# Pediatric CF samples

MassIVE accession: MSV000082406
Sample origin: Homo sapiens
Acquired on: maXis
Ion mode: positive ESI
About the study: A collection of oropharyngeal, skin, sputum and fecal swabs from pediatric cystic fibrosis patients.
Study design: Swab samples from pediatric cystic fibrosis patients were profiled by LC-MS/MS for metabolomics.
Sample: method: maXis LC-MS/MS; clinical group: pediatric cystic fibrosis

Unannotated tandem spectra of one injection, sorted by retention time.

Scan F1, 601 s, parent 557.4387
<pre>
125.0588[17]
137.0205[7]
143.0688[6]
151.1167[7]
173.0968[6]
177.1249[7]
219.0601[9]
227.1229[6]
255.2329[6]
264.2693[10]
273.1429[10]
273.2425[6]
277.1458[9]
278.2556[6]
285.1718[6]
299.0628[7]
305.1598[8]
437.3696[9]
458.4110[6]
542.4346[7]
555.4043[7]
557.4417[100]
</pre>

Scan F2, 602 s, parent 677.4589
<pre>
119.0861[6]
142.9381[8]
177.0905[5]
199.1756[7]
227.1242[8]
227.1988[6]
228.1370[7]
240.0584[5]
283.2558[6]
337.1016[32]
338.1066[6]
341.2065[6]
365.1342[64]
366.1387[16]
399.2363[12]
421.2181[7]
483.3480[5]
489.3527[8]
505.3506[8]
674.5174[6]
675.4669[15]
677.4594[100]
</pre>

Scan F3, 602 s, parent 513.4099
<pre>
89.0620[5]
99.0424[6]
115.0857[6]
125.0560[9]
127.0734[4]
142.9368[12]
144.9339[5]
147.1113[4]
155.1055[5]
189.1237[4]
193.1302[5]
219.1367[4]
221.1578[4]
259.1391[7]
267.2649[5]
283.2615[8]
363.2897[5]
427.3429[4]
449.3309[6]
479.3660[4]
511.3945[12]
513.4102[100]
</pre>

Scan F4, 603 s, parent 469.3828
<pre>
107.0887[6]
111.0794[6]
115.0549[5]
161.1343[5]
163.9787[7]
173.0958[9]
180.9914[10]
199.1456[4]
231.1154[5]
259.0513[7]
267.2604[8]
337.1138[8]
347.1087[8]
467.3356[7]
467.3659[9]
469.3865[100]
</pre>

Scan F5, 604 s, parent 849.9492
<pre>
89.0611[28]
133.0856[37]
145.0670[20]
147.0482[28]
163.0762[48]
175.0914[18]
177.1082[32]
178.1158[20]
189.0931[23]
207.1032[78]
221.1369[20]
251.1294[45]
283.2618[100]
295.1528[32]
471.2610[19]
513.3089[18]
533.3715[32]
534.3944[21]
688.5972[19]
847.6157[21]
847.6758[20]
849.9482[21]
</pre>

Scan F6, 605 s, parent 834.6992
<pre>
117.0912[9]
133.0852[11]
175.1357[11]
279.0815[8]
309.2406[9]
309.2779[100]
310.2804[21]
337.1015[14]
481.2064[10]
509.2722[8]
523.3688[9]
537.2672[29]
538.2678[16]
639.3336[24]
640.3398[16]
781.3849[8]
831.5967[9]
832.3895[40]
832.5527[9]
832.6016[10]
832.8928[46]
834.7002[32]
</pre>

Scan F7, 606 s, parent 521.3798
<pre>
111.0407[7]
123.0462[3]
149.1306[4]
151.1071[4]
154.0953[4]
157.0985[3]
163.1452[4]
191.1044[3]
235.1246[3]
235.1654[3]
293.1500[3]
297.2777[5]
329.2267[4]
353.1346[3]
433.3288[14]
466.3626[3]
518.3838[5]
519.3365[3]
519.4061[11]
521.3791[100]
</pre>

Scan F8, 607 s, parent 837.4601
<pre>
189.1156[3]
233.1735[4]
243.1723[4]
249.0116[4]
309.2783[47]
310.2856[10]
311.2899[3]
353.3035[3]
429.3696[4]
538.2715[4]
779.4048[3]
781.3997[5]
833.5577[5]
833.6547[4]
834.5824[3]
834.6510[6]
834.6971[11]
835.4810[21]
835.5576[8]
835.6526[5]
835.6896[6]
837.4566[100]
</pre>

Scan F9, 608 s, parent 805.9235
<pre>
117.0924[40]
119.0519[40]
133.0853[69]
147.0460[32]
157.1203[30]
163.0759[52]
177.1104[54]
189.0916[30]
207.1028[45]
251.1268[81]
283.2637[100]
284.2614[41]
291.2154[31]
309.1826[32]
365.1389[36]
381.2271[32]
427.2318[32]
620.4080[30]
713.4296[30]
803.5087[36]
803.5689[66]
805.9218[31]
</pre>

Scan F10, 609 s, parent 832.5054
<pre>
309.2782[91]
310.2863[19]
349.0162[8]
353.1643[10]
367.0309[9]
379.1365[11]
381.1488[12]
407.1302[31]
425.1434[16]
435.2023[32]
437.2181[18]
481.2046[19]
509.2652[9]
537.2676[100]
538.2748[37]
539.2810[16]
611.3478[14]
639.3367[81]
640.3509[18]
829.6302[14]
830.5740[17]
830.6255[14]
</pre>

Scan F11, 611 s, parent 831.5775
<pre>
175.1360[4]
227.1972[8]
228.2011[7]
277.2181[4]
291.2313[5]
309.2774[64]
310.2830[11]
321.0237[4]
367.0292[4]
368.0391[4]
369.0084[4]
435.2046[4]
481.2027[5]
518.3765[4]
537.2719[29]
611.3456[4]
621.4216[4]
639.3379[20]
828.6207[4]
829.5278[5]
829.6262[12]
831.5791[100]
</pre>

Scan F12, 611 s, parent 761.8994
<pre>
89.0597[15]
119.0519[64]
131.0710[16]
133.0872[58]
147.0469[41]
163.0792[57]
177.1113[32]
184.0772[19]
205.1219[16]
207.1014[65]
234.1110[20]
251.1297[55]
283.2594[100]
337.1038[41]
338.1027[17]
381.2242[23]
425.2541[16]
513.3118[15]
758.5654[20]
759.5034[18]
759.5518[51]
761.8966[22]
</pre>

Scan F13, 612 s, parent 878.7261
<pre>
95.0858[4]
115.0736[6]
133.0837[5]
183.2140[4]
271.2614[6]
309.2768[100]
310.2798[18]
335.2950[4]
353.3043[8]
376.9888[4]
380.2452[4]
395.0018[6]
409.2609[4]
451.0565[4]
471.3364[4]
507.1298[6]
546.3387[4]
563.1985[4]
874.6308[5]
875.6024[26]
876.6073[22]
878.7382[27]
</pre>

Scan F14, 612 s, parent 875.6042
<pre>
183.2085[7]
207.1377[7]
227.1968[10]
227.2279[8]
228.2007[9]
263.1658[6]
265.2238[7]
293.2090[6]
309.2784[79]
310.2833[12]
333.1811[7]
336.2964[6]
351.2209[6]
451.0483[6]
587.3258[5]
808.5834[9]
871.5781[7]
872.6691[9]
873.5309[5]
873.6529[26]
873.8184[6]
875.6013[100]
</pre>

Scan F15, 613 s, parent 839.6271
<pre>
117.0923[39]
157.1199[32]
159.1362[19]
175.1338[46]
176.1373[20]
233.1768[62]
244.1624[31]
270.7048[25]
291.2152[31]
349.2552[23]
389.2485[19]
407.2932[23]
447.2915[20]
465.3361[21]
505.3328[27]
737.5042[23]
738.5038[17]
795.5586[19]
835.4902[17]
835.6893[27]
836.7163[20]
837.4569[100]
</pre>

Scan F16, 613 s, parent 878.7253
<pre>
117.0883[5]
133.0872[5]
177.1108[5]
208.1035[6]
291.2587[6]
309.2783[100]
310.2810[22]
353.3033[8]
376.9900[5]
394.9931[6]
451.0655[7]
452.0571[5]
505.3400[4]
507.1378[5]
533.3720[5]
563.1852[6]
677.4495[6]
809.4847[4]
874.6900[4]
875.6202[16]
876.6150[13]
878.7265[33]
</pre>

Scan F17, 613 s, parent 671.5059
<pre>
125.0962[35]
171.1030[34]
189.1091[76]
227.1277[93]
245.1419[42]
317.1669[44]
326.1958[29]
329.2014[28]
337.1018[32]
359.2234[33]
361.2298[45]
369.2281[79]
369.2601[35]
387.2332[50]
417.2188[71]
493.3748[26]
511.3983[75]
634.4482[31]
668.5170[43]
669.4619[35]
669.5328[49]
671.4987[100]
</pre>

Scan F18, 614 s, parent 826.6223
<pre>
115.0772[7]
133.0868[5]
171.1386[7]
177.1144[10]
199.1667[7]
227.1263[8]
227.2001[100]
228.1992[11]
283.1762[5]
283.2633[6]
309.2768[14]
325.2657[7]
365.1299[6]
509.4081[6]
515.3745[7]
823.4785[34]
823.5806[13]
823.6689[7]
824.4766[28]
824.5593[8]
824.5880[9]
826.6226[10]
</pre>

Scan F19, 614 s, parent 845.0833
<pre>
117.0923[18]
157.1192[11]
175.1331[15]
186.1214[17]
215.1426[22]
233.1749[17]
244.1645[20]
302.2067[16]
389.2538[16]
447.2914[26]
505.3342[15]
563.3697[17]
621.4156[20]
679.4607[15]
737.5016[15]
738.5131[14]
795.5497[13]
841.6327[11]
842.0988[15]
842.6077[43]
843.1038[24]
845.0833[100]
</pre>

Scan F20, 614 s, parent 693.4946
<pre>
119.0483[8]
133.0824[9]
163.0779[13]
235.1291[8]
251.1303[16]
261.1088[10]
267.1292[10]
267.1595[8]
308.2597[11]
319.1909[8]
335.1803[8]
409.2259[9]
410.2293[10]
421.2171[16]
505.3945[11]
533.3810[12]
539.4404[9]
657.4611[7]
690.4543[11]
690.5043[19]
691.5031[40]
693.5026[100]
</pre>

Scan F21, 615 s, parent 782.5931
<pre>
115.0703[6]
117.0902[11]
133.0860[4]
157.1216[7]
175.1311[11]
184.0729[8]
186.1247[4]
199.1675[5]
227.2007[100]
228.2042[17]
255.2387[6]
307.2599[5]
337.1067[6]
365.1331[6]
505.3298[5]
563.3683[6]
621.4123[6]
779.4502[4]
779.5728[5]
780.4811[5]
780.5421[5]
782.5971[7]
</pre>

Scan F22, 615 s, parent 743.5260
<pre>
95.0861[4]
133.0871[4]
139.1127[3]
177.1089[4]
184.0730[5]
227.2277[3]
249.1155[3]
260.2376[5]
261.2455[4]
273.1810[3]
309.2787[12]
310.2788[3]
359.1938[3]
365.1257[3]
403.2458[8]
429.2823[3]
678.5988[3]
739.5107[4]
740.5684[7]
741.4781[6]
741.5823[12]
743.5292[100]
</pre>

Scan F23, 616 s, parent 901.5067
<pre>
184.2167[10]
199.1706[20]
217.1305[10]
283.2595[56]
284.2677[33]
309.2736[26]
327.2825[12]
337.2342[11]
389.3143[10]
454.3101[9]
491.3987[10]
493.1357[11]
551.2019[10]
616.4847[12]
631.4692[12]
750.3992[13]
897.7440[23]
898.6450[17]
898.7661[14]
899.6295[16]
899.6868[12]
901.5014[100]
</pre>

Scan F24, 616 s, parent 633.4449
<pre>
153.0890[5]
179.1758[3]
211.0932[7]
227.1832[4]
236.1379[3]
289.1593[3]
303.2014[4]
337.1072[4]
349.1634[4]
393.3461[3]
399.2919[4]
408.2638[3]
441.3880[4]
445.3392[7]
463.3621[6]
630.4301[4]
630.4756[7]
630.5336[4]
631.4099[6]
631.4547[14]
631.5580[3]
633.4426[100]
</pre>

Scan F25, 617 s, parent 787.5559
<pre>
133.1021[7]
184.0763[27]
185.0710[5]
185.1251[4]
227.1974[8]
260.2071[5]
260.2350[9]
291.2336[4]
309.2770[51]
310.2919[9]
331.2354[4]
365.1362[5]
411.3553[5]
445.2292[4]
471.3394[7]
472.3547[4]
783.6288[5]
784.1885[4]
784.6087[7]
784.8833[5]
785.6080[28]
787.5543[100]
</pre>

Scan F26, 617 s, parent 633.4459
<pre>
95.0843[5]
125.0840[6]
125.1305[4]
170.0989[5]
184.1115[5]
211.0945[12]
212.1115[5]
229.1631[4]
296.1512[4]
321.1611[6]
327.2358[6]
349.1563[6]
361.2112[8]
425.3788[6]
428.8481[5]
463.3532[5]
563.4113[5]
578.4353[5]
630.4365[5]
630.5085[11]
631.4467[19]
633.4413[100]
</pre>

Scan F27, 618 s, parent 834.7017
<pre>
117.0898[10]
157.1213[6]
175.1329[18]
233.1715[13]
251.1788[8]
291.2138[9]
309.2770[100]
310.2840[22]
311.2904[14]
337.1013[8]
367.2672[6]
371.2321[6]
389.2547[9]
447.2944[10]
505.3453[7]
517.3868[7]
563.3824[9]
679.4589[7]
830.6431[8]
831.5762[33]
832.6046[8]
834.7009[21]
</pre>

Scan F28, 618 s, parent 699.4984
<pre>
141.0933[4]
183.1016[4]
217.0369[4]
226.9523[3]
227.1305[3]
262.2487[8]
267.1647[4]
275.1608[6]
275.1960[4]
291.1587[3]
291.2299[7]
339.2879[5]
361.2336[5]
415.2059[6]
417.2237[7]
419.2454[5]
696.5131[4]
696.5598[10]
697.4593[7]
697.5508[13]
697.6018[4]
699.4963[100]
</pre>

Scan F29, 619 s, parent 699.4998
<pre>
117.0855[3]
149.0818[4]
151.1102[5]
190.0324[3]
195.0969[3]
202.1554[2]
209.1534[3]
233.0773[3]
260.1752[3]
262.2467[3]
306.2036[3]
309.2802[3]
337.2694[3]
343.2187[3]
413.2649[3]
417.2277[5]
518.4980[2]
695.4745[3]
695.5336[3]
697.4711[3]
697.5513[7]
699.4985[100]
</pre>

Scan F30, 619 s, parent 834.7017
<pre>
117.0918[15]
133.0849[9]
157.1235[11]
175.1306[11]
177.1132[8]
233.1131[21]
233.1716[14]
291.2131[12]
309.2773[100]
310.2775[18]
311.2943[12]
313.1982[7]
337.1017[12]
338.1023[7]
366.1373[8]
447.2925[8]
517.3806[39]
518.3880[18]
563.3829[7]
831.5980[16]
832.5952[8]
834.6906[20]
</pre>

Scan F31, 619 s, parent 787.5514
<pre>
87.0469[8]
149.1339[8]
173.1318[11]
175.1302[7]
184.0713[48]
243.2167[13]
261.2232[10]
277.2128[17]
292.1389[7]
309.1983[7]
309.2761[79]
310.2801[13]
337.0970[7]
351.2113[9]
365.1333[23]
531.3799[8]
588.5287[8]
783.6258[17]
784.5959[9]
785.5394[20]
785.6061[67]
787.5624[100]
</pre>

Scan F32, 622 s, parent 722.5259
<pre>
115.0745[12]
117.0918[27]
159.1361[25]
175.1324[45]
186.1248[20]
215.1456[21]
226.9531[15]
233.1767[59]
234.1806[25]
283.2626[100]
284.2670[45]
291.2169[31]
409.2570[17]
447.2912[16]
505.3206[18]
563.3686[26]
621.4189[21]
719.5051[34]
720.4886[16]
720.5319[47]
720.6280[43]
722.5337[13]
</pre>

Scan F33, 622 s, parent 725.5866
<pre>
115.0794[8]
117.0897[7]
133.0871[8]
175.1342[6]
215.1452[8]
268.2707[6]
284.2640[6]
349.2603[6]
379.2340[6]
390.2850[6]
397.3743[6]
438.2870[7]
493.3372[5]
505.3399[9]
515.8332[5]
563.3715[6]
658.4376[5]
722.4892[6]
722.5417[6]
723.5352[14]
723.5899[11]
725.5913[100]
</pre>

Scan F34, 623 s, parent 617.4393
<pre>
91.0530[2]
93.0714[2]
125.0939[2]
137.0944[2]
149.1378[2]
150.1069[2]
185.1323[2]
235.1265[2]
283.2610[2]
311.2949[2]
331.1487[7]
331.2292[2]
332.1555[3]
333.1670[25]
334.1719[6]
335.1823[5]
337.1977[2]
338.1810[2]
579.4603[2]
614.4756[2]
615.4231[11]
617.4377[100]
</pre>

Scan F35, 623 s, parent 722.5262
<pre>
115.0751[9]
117.0900[33]
175.1323[21]
226.9514[7]
233.1750[18]
283.2635[100]
284.2691[15]
331.2251[8]
349.2585[9]
389.2376[9]
389.2587[7]
438.2988[7]
447.2887[11]
467.3151[10]
505.3298[22]
563.3820[7]
621.4183[11]
657.4496[10]
679.4432[10]
719.5106[13]
720.5369[31]
720.6285[42]
</pre>

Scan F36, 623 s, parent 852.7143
<pre>
125.1388[4]
159.1342[4]
177.1145[8]
184.0727[4]
195.1329[4]
242.2137[4]
251.1583[4]
261.2146[4]
265.2132[4]
283.2625[100]
284.2690[14]
307.2558[4]
365.1466[4]
425.3107[4]
475.2804[4]
506.3608[5]
509.3933[6]
848.6041[5]
848.6788[7]
849.6188[4]
850.6317[5]
852.7051[20]
</pre>

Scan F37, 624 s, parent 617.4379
<pre>
86.1091[1]
149.0597[2]
155.1521[2]
187.1460[2]
255.2273[3]
269.2478[2]
283.2620[1]
291.2515[1]
303.1848[3]
311.2962[6]
331.1536[7]
333.1670[32]
334.1696[4]
335.1840[6]
335.2166[3]
345.1879[1]
361.2248[2]
365.1318[2]
411.3546[2]
615.4283[10]
615.4990[2]
617.4386[100]
</pre>

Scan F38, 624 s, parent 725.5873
<pre>
99.0776[6]
117.0930[7]
175.1306[15]
186.1223[8]
199.1688[13]
233.1084[6]
233.1773[9]
283.2607[7]
284.2618[13]
285.2678[6]
409.2672[10]
438.3004[6]
447.2939[7]
467.2941[5]
563.3658[11]
571.3934[5]
621.4291[10]
661.4530[5]
679.4427[10]
723.4786[5]
723.5677[7]
725.5936[100]
</pre>

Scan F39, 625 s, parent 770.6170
<pre>
111.0820[10]
153.0865[8]
159.1372[7]
167.0753[12]
175.1313[12]
191.1085[11]
199.1646[18]
284.2716[14]
291.2190[7]
293.2117[13]
411.3592[10]
436.3166[8]
441.3185[7]
453.3464[10]
459.3333[7]
589.5355[8]
703.4800[7]
767.4861[7]
767.6248[10]
768.5679[11]
768.6133[15]
770.6184[100]
</pre>

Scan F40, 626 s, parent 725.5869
<pre>
99.0800[7]
157.1222[7]
175.1326[13]
176.1382[6]
186.1218[11]
244.1601[11]
273.1988[7]
283.2607[12]
389.2539[7]
411.3590[9]
429.2910[9]
447.2891[12]
467.3052[13]
505.3300[6]
563.3782[9]
621.4160[10]
679.4667[11]
722.5072[5]
723.4734[6]
723.5213[8]
723.5779[13]
725.5859[100]
</pre>

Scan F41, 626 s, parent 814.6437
<pre>
123.1135[8]
146.9852[8]
186.1268[8]
199.1698[20]
200.1705[9]
203.1125[7]
226.9459[8]
227.1485[9]
231.1645[7]
233.1197[8]
233.1789[19]
284.2693[12]
291.2206[7]
365.1288[9]
447.2819[10]
475.3726[11]
485.3422[8]
634.5837[8]
737.5074[14]
811.5851[16]
812.5762[25]
814.6461[100]
</pre>

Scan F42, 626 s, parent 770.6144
<pre>
97.0771[7]
133.0975[8]
139.1123[7]
151.1145[7]
184.0714[13]
199.1686[13]
218.1582[6]
235.0100[6]
273.1579[6]
284.2614[8]
285.2804[6]
293.2083[7]
307.2560[6]
337.0921[7]
365.1574[7]
457.2525[6]
515.2557[6]
614.4921[8]
767.5509[12]
768.5198[7]
768.5978[14]
770.6190[100]
</pre>

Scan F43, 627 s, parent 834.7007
<pre>
81.0702[2]
133.0854[4]
149.0600[2]
177.1088[3]
183.2073[2]
231.1537[2]
273.2454[3]
309.2774[100]
310.2803[19]
311.2888[6]
337.1026[3]
353.3053[6]
377.2892[3]
830.6365[4]
830.6755[4]
831.0461[3]
831.0748[3]
831.5267[3]
831.5760[3]
831.6384[4]
832.5648[3]
834.6976[27]
</pre>

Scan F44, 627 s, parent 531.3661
<pre>
81.0623[7]
95.0867[6]
127.1131[7]
172.1317[6]
185.1548[7]
199.1632[11]
227.2061[6]
261.1436[7]
271.1259[7]
275.1601[11]
295.1086[7]
311.3156[7]
333.2766[8]
375.2737[7]
376.3050[9]
377.3014[15]
417.3008[10]
423.3656[7]
443.3575[6]
488.3846[8]
513.2938[8]
531.3629[100]
</pre>

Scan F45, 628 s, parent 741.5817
<pre>
95.0871[6]
131.0739[6]
133.1010[7]
141.0893[6]
169.1637[5]
199.1718[6]
209.1392[6]
210.1371[5]
260.2292[5]
269.2477[5]
285.3105[6]
307.2539[5]
309.2762[10]
337.0995[8]
373.2379[6]
402.2249[5]
403.2436[9]
466.2819[7]
610.4567[5]
739.5591[31]
739.6348[6]
741.5841[100]
</pre>

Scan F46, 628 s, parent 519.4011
<pre>
105.0711[4]
124.0821[5]
153.0571[4]
195.1328[5]
233.1122[28]
234.1127[4]
235.1292[100]
236.1306[12]
243.1723[4]
251.1203[4]
255.2297[4]
261.1423[7]
274.1732[4]
297.1327[5]
337.0864[4]
421.2556[3]
443.3536[4]
451.3865[3]
502.3801[3]
516.3674[10]
517.3898[15]
519.4033[26]
</pre>

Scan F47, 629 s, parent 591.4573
<pre>
149.0947[6]
177.1251[6]
205.1227[7]
230.1358[7]
263.2396[6]
265.1768[11]
275.1849[10]
278.1342[8]
305.1723[7]
307.1873[100]
308.1943[22]
309.1971[6]
318.1731[18]
333.2042[12]
415.3122[6]
452.2425[6]
496.3207[7]
531.4100[6]
588.4238[13]
588.4629[6]
589.4320[38]
591.4556[31]
</pre>

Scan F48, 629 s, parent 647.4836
<pre>
99.0463[11]
125.1338[11]
133.0831[9]
151.0960[16]
163.1523[11]
211.1683[9]
321.2416[12]
325.2762[12]
333.1641[13]
333.2047[10]
335.1802[14]
335.2171[11]
337.1020[93]
361.1995[32]
362.2055[10]
391.2421[68]
392.2451[16]
393.1337[12]
644.4433[14]
645.4765[60]
645.5471[10]
647.4772[100]
</pre>

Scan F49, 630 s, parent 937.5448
<pre>
141.0566[2]
151.1099[2]
165.0901[1]
223.1309[1]
227.1985[1]
283.2607[3]
307.2615[2]
345.1987[2]
380.7460[1]
395.0220[2]
396.0218[2]
413.0380[4]
414.0321[1]
419.2399[2]
478.3309[1]
526.1591[2]
934.6446[2]
934.7101[2]
935.5325[31]
935.7366[2]
935.8889[2]
937.5500[100]
</pre>

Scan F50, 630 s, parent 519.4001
<pre>
109.0633[9]
123.0439[13]
131.0901[6]
133.1030[15]
151.1052[6]
191.1372[8]
221.1150[7]
227.1249[5]
233.1098[9]
234.1194[6]
235.1308[100]
236.1421[17]
365.2097[6]
379.3221[5]
501.3816[5]
517.3839[20]
519.4012[42]
</pre>

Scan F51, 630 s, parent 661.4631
<pre>
105.0676[7]
107.9702[9]
135.1282[8]
195.0898[6]
201.1586[6]
261.1172[8]
263.1679[7]
275.1279[6]
283.1736[9]
307.1844[8]
311.2981[7]
377.1977[7]
379.2760[8]
405.2231[13]
467.3723[13]
489.3497[15]
503.3598[7]
506.4107[5]
640.6146[8]
658.4565[13]
659.4714[21]
661.4645[100]
</pre>

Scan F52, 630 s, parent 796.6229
<pre>
99.0444[7]
111.0817[8]
146.9839[7]
165.0902[8]
167.1448[8]
179.1438[7]
221.1434[8]
227.2008[47]
251.1709[7]
279.1936[7]
281.1320[11]
281.2469[13]
310.2853[14]
311.2923[11]
331.2173[7]
441.3335[8]
453.2882[7]
662.4243[7]
725.4644[7]
793.5709[11]
793.6110[11]
796.6306[100]
</pre>

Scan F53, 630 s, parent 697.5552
<pre>
121.0997[8]
149.0987[8]
183.1003[11]
189.1107[11]
217.1584[7]
237.1404[8]
283.1595[8]
309.2706[7]
357.2028[8]
361.3041[8]
378.2314[7]
387.2502[17]
399.2384[8]
413.2592[6]
415.2269[11]
417.2187[22]
443.2739[7]
495.3954[9]
505.3609[8]
627.4474[7]
695.5362[31]
697.5577[100]
</pre>

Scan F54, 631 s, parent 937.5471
<pre>
107.0879[1]
279.2289[1]
283.2615[1]
307.2628[2]
309.2765[1]
369.2175[1]
395.0252[3]
396.0229[3]
413.0356[2]
414.0370[1]
415.0485[2]
471.1046[2]
525.1532[2]
526.1526[3]
527.1558[1]
767.4200[2]
768.3972[1]
933.6897[1]
934.6368[1]
935.5294[34]
935.7172[2]
937.5496[100]
</pre>

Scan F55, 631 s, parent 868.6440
<pre>
115.0764[34]
117.0921[93]
157.1207[50]
159.1367[36]
175.1343[100]
186.1246[39]
233.1733[99]
234.1758[30]
244.1640[32]
270.7112[29]
273.1886[45]
291.2174[54]
302.2086[33]
331.2122[52]
389.2523[32]
447.2939[54]
505.3354[35]
563.3721[53]
621.4221[49]
708.6493[28]
795.5472[39]
868.6328[47]
</pre>

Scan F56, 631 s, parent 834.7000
<pre>
115.0904[3]
133.0969[3]
177.1094[6]
291.2642[2]
309.2779[100]
310.2797[26]
311.2820[3]
315.2953[4]
327.2055[2]
367.2837[2]
533.3718[2]
831.5715[3]
831.6300[2]
832.5931[2]
832.6284[4]
834.7018[18]
</pre>

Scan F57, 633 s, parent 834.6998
<pre>
113.1348[3]
133.0851[4]
175.1281[3]
309.2766[100]
310.2811[22]
311.2907[7]
353.3058[5]
371.2273[5]
438.3073[2]
441.3568[2]
517.3924[2]
763.5659[3]
830.6362[2]
831.5387[3]
832.5760[3]
832.6333[3]
834.6982[19]
</pre>

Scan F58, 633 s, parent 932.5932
<pre>
169.1235[7]
393.0035[9]
395.0210[92]
396.0261[16]
411.0197[14]
413.0333[100]
414.0342[11]
451.0851[12]
467.0839[17]
469.0943[78]
470.0958[14]
523.1282[8]
525.1586[66]
526.1616[18]
581.2249[19]
655.2970[36]
656.2995[9]
711.3553[22]
712.3596[15]
841.4992[8]
842.4961[11]
929.7013[9]
</pre>

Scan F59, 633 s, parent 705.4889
<pre>
120.0889[9]
165.0858[10]
195.0917[10]
283.2634[10]
297.2712[13]
309.2760[55]
310.2820[19]
311.2897[39]
312.2892[13]
357.0589[13]
365.1340[87]
366.1376[22]
418.2321[13]
419.2418[11]
420.2329[12]
421.2215[16]
421.2547[10]
517.3770[12]
701.4993[13]
702.4978[38]
703.5037[71]
705.4871[100]
</pre>

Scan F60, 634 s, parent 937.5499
<pre>
283.2638[2]
307.2617[2]
323.0460[1]
324.2709[1]
361.2349[1]
395.0249[5]
413.0313[2]
414.0486[2]
469.0922[2]
525.1581[3]
526.1588[3]
527.1671[2]
655.2868[1]
712.3675[1]
881.5011[1]
933.7709[2]
934.6520[1]
934.7633[1]
935.5296[14]
935.6539[1]
935.7383[2]
937.5502[100]
</pre>

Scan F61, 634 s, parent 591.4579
<pre>
95.0847[5]
121.0613[5]
183.1183[5]
210.7800[4]
217.1221[5]
233.1774[5]
305.1705[12]
307.1886[100]
308.1964[14]
319.1875[9]
319.2478[4]
329.1985[4]
409.2584[5]
438.2896[4]
438.7842[6]
447.2914[9]
467.7940[6]
503.3150[5]
505.3337[6]
588.5484[6]
589.4322[30]
591.4491[38]
</pre>

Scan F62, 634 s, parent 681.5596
<pre>
121.0771[4]
183.2082[3]
199.1701[20]
200.1739[6]
284.2661[9]
337.1025[51]
338.1049[20]
359.2229[4]
363.2876[4]
365.1331[100]
366.1442[24]
367.1360[4]
370.2369[5]
399.2122[4]
401.2248[5]
599.4816[4]
678.4908[6]
678.6000[4]
679.4402[6]
679.4796[7]
679.5398[9]
681.5615[79]
</pre>

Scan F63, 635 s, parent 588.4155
<pre>
175.1297[40]
199.1951[21]
233.1758[26]
286.1852[21]
301.1329[42]
303.1489[26]
305.1756[29]
307.1882[100]
317.1822[29]
319.1846[40]
322.2073[20]
366.1386[21]
381.2607[23]
389.2603[21]
438.2813[39]
447.2851[47]
505.3297[47]
506.3446[26]
561.3543[31]
563.3746[29]
585.4156[41]
586.4214[53]
</pre>
